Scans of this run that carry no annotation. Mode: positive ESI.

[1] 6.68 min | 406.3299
63.0425 [0.02]
81.0529 [0.02]
99.0634 [0.11]
291.2882 [0.01]
347.3124 [0.01]
360.3241 [0.01]
364.3228 [0.03]
365.3241 [1.00]
366.3277 [0.19]
406.3287 [0.03]

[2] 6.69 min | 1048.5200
86.0971 [0.23]
91.9307 [0.04]
98.9847 [0.03]
104.1074 [0.04]
125.0001 [0.14]
184.0737 [1.00]
185.0771 [0.06]
1048.5228 [0.17]

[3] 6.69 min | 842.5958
86.0970 [0.33]
91.9342 [0.06]
124.9999 [0.08]
146.9819 [0.10]
184.0736 [1.00]
185.0766 [0.10]
659.5236 [0.36]
660.5284 [0.12]
783.5118 [0.07]
842.5922 [0.22]

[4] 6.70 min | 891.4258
86.0971 [0.23]
91.9280 [0.11]
125.0002 [0.12]
184.0736 [1.00]
185.0767 [0.07]
259.1682 [0.13]
349.2354 [0.07]
533.4529 [0.08]
745.5235 [0.17]
746.5249 [0.08]

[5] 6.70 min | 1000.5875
86.0971 [0.12]
125.0001 [0.05]
184.0736 [0.44]
185.0768 [0.02]
188.0833 [0.04]
203.1069 [0.21]
259.1694 [1.00]
260.1729 [0.13]
635.3960 [0.04]
643.2950 [0.05]

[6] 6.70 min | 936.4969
71.0736 [0.03]
86.0971 [0.24]
95.0858 [0.01]
104.1074 [0.01]
125.0001 [0.11]
146.9820 [0.03]
184.0737 [1.00]
185.0773 [0.05]
341.2374 [0.02]
936.4923 [0.15]

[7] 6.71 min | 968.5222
86.0971 [0.23]
91.9330 [0.02]
98.9848 [0.02]
104.1074 [0.02]
125.0001 [0.13]
184.0737 [1.00]
185.0771 [0.04]
259.1696 [0.03]
932.5375 [0.02]
968.5283 [0.13]

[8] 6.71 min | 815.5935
86.0970 [0.13]
184.0737 [0.24]
190.9450 [0.27]
323.2252 [0.25]
341.2368 [1.00]
342.2411 [0.12]
359.2472 [0.35]
457.2839 [0.65]
631.4933 [0.16]
632.4928 [0.16]

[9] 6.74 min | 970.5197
71.0734 [0.02]
86.0971 [0.21]
91.9308 [0.02]
98.9845 [0.02]
104.1073 [0.02]
125.0002 [0.12]
184.0737 [1.00]
185.0772 [0.06]
932.5410 [0.02]
933.5410 [0.02]

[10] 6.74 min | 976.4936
71.0735 [0.03]
86.0971 [0.27]
91.9301 [0.06]
125.0002 [0.12]
146.9818 [0.03]
184.0736 [1.00]
185.0772 [0.06]
685.5009 [0.09]
686.4990 [0.02]
976.4857 [0.24]

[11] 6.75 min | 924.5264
71.0736 [0.03]
86.0971 [0.24]
91.9322 [0.08]
125.0002 [0.13]
146.9822 [0.02]
184.0736 [1.00]
185.0774 [0.04]
669.5032 [0.09]
888.5339 [0.04]
924.5238 [0.17]

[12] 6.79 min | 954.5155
71.0738 [0.02]
86.0972 [0.23]
91.9290 [0.01]
98.9847 [0.02]
104.1074 [0.02]
125.0001 [0.13]
184.0737 [1.00]
185.0779 [0.04]
954.5198 [0.16]

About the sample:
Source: Homo sapiens
Acquired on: Q-Exactive
Study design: Untargeted plasma lipidomics of participants with early-stage lung cancer and normal controls, to find lipid biomarkers for early detection. Runs are positive-mode LC-MS of plasma from an exploratory cohort.
Preparation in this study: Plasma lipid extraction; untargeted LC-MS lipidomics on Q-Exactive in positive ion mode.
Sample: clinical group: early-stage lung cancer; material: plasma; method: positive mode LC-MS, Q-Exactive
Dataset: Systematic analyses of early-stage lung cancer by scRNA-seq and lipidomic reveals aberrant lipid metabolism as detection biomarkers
